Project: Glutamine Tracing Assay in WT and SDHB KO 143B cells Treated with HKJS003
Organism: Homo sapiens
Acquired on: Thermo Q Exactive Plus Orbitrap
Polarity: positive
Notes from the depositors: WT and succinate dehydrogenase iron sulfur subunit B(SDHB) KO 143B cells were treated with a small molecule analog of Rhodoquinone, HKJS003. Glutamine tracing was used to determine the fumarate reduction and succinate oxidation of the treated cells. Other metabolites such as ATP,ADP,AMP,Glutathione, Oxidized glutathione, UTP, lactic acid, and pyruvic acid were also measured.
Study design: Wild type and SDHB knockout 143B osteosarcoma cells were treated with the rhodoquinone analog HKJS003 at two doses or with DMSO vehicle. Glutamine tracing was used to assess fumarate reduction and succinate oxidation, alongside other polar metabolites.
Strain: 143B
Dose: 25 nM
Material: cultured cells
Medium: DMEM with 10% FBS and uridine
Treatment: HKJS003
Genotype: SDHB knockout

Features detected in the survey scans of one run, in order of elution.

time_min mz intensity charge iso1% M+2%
8.60 183.078 5.6e4 - - -
8.60 185.184 5.6e4 - - -
8.63 100.022 3.8e5 - - -
8.63 100.076 3.6e5 - - -
8.63 621.190 3.2e5 1 50 -
8.63 620.192 3.1e5 - - -
8.63 157.074 2.7e5 - - -
8.63 238.076 2.5e5 - - -
8.63 524.196 1.9e5 - - -
8.63 615.175 1.8e5 - - -
8.63 347.044 1.7e5 - - -
8.63 88.040 1.4e5 - - -
8.63 139.018 1.2e5 - - -
8.63 116.017 1.2e5 - - -
8.63 664.155 8.3e4 - - -
8.65 101.060 2.9e5 - - -
8.65 76.022 2.6e5 - - -
8.65 80.050 2.4e5 - - -
8.65 337.084 2.3e5 - - -
8.65 332.068 2.2e5 - - -
8.65 79.022 1.6e5 - - -
8.65 242.077 1.6e5 - - -
8.65 239.073 1.5e5 - - -
8.65 154.062 1.3e5 - - -
8.65 291.064 1.2e5 - - -
8.65 108.084 1.1e5 - - -
8.65 363.189 1.1e5 - - -
8.65 136.022 9.3e4 - - -
8.65 180.045 6.1e4 - - -
8.67 154.066 4.2e5 - - -
8.67 334.079 3.9e5 - - -
8.67 252.108 1.6e5 - - -
8.67 93.045 1.6e5 - - -
8.67 194.085 1.5e5 - - -
8.67 105.045 1.3e5 - - -
8.67 212.212 1.2e5 - - -
8.67 269.211 1.1e5 - - -
8.67 79.042 1.1e5 - - -
8.67 76.020 1.1e5 - - -
8.67 175.071 9.6e4 - - -
